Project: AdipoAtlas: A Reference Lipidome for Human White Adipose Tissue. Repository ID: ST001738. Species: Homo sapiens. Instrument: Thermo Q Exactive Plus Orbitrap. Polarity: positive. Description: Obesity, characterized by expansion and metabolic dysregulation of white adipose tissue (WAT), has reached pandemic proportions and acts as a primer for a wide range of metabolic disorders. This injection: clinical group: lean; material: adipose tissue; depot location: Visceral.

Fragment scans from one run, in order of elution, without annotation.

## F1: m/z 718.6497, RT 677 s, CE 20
57.034 → 203
59.050 → 999
87.045 → 99
99.081 → 121
101.096 → 113
108.086 → 86
115.076 → 223
117.091 → 502
157.122 → 66
175.133 → 361
184.074 → 82
233.175 → 302
291.217 → 64
577.519 → 73

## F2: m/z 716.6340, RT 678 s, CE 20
57.035 → 93
59.050 → 726
73.030 → 67
87.045 → 97
89.060 → 160
101.060 → 999
101.096 → 77
115.076 → 94
117.091 → 514
120.061 → 68
133.086 → 214
175.133 → 296
177.112 → 115
233.175 → 214

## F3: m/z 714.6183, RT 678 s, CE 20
57.034 → 226
59.050 → 999
73.029 → 324
99.081 → 202
101.060 → 423
115.075 → 219
117.091 → 697
140.119 → 188
175.133 → 204
233.176 → 293
273.197 → 181
431.314 → 226
440.440 → 182
520.079 → 192

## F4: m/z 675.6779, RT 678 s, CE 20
57.035 → 148
59.050 → 999
87.044 → 93
115.076 → 238
115.087 → 109
117.091 → 707
118.095 → 92
157.123 → 68
168.107 → 68
175.133 → 331
233.175 → 215
291.216 → 73
379.334 → 217
397.342 → 108

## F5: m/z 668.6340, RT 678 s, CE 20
57.035 → 136
59.050 → 590
115.076 → 196
117.092 → 364
133.086 → 79
175.133 → 127
199.133 → 243
215.128 → 98
233.175 → 138
283.266 → 93
369.300 → 101
563.503 → 76
650.643 → 100
668.631 → 999

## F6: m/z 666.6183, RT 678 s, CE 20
57.034 → 114
59.050 → 999
71.071 → 329
71.076 → 309
71.079 → 87
115.076 → 143
117.091 → 694
175.133 → 296
233.175 → 180
498.275 → 124
553.337 → 179
554.342 → 254
609.396 → 105
610.399 → 302

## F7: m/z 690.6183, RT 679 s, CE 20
57.034 → 189
59.050 → 999
87.045 → 174
108.086 → 130
115.076 → 275
117.091 → 665
129.102 → 447
171.138 → 213
175.133 → 372
233.175 → 247
393.347 → 546
394.351 → 636
411.360 → 164
412.361 → 213

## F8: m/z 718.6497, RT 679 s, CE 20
57.034 → 191
59.050 → 999
87.045 → 107
99.081 → 113
101.096 → 121
108.086 → 133
115.076 → 255
117.091 → 561
157.123 → 72
175.133 → 356
184.073 → 62
195.148 → 73
233.175 → 318
291.217 → 76

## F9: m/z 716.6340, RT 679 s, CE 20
59.050 → 795
87.045 → 100
89.060 → 120
101.060 → 999
101.096 → 102
103.076 → 81
115.076 → 114
117.091 → 542
131.089 → 86
133.086 → 166
175.133 → 242
190.120 → 76
233.174 → 178
575.504 → 100

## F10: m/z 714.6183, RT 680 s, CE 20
57.034 → 282
59.050 → 999
89.060 → 177
101.060 → 245
115.075 → 268
117.091 → 472
175.132 → 350
233.175 → 340
301.315 → 156
431.312 → 234
432.315 → 249
441.326 → 170
458.333 → 189
626.519 → 227

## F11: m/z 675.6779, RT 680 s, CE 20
57.034 → 173
59.050 → 999
87.045 → 96
101.096 → 112
115.076 → 141
115.087 → 126
117.091 → 747
118.095 → 73
157.122 → 72
175.133 → 313
176.136 → 89
233.176 → 214
379.331 → 192
397.345 → 96

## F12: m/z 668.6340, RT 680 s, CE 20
57.034 → 150
59.050 → 855
87.045 → 157
99.082 → 130
115.076 → 215
117.091 → 445
133.086 → 109
175.133 → 189
199.133 → 290
215.127 → 101
233.174 → 115
250.807 → 101
369.300 → 166
668.630 → 999
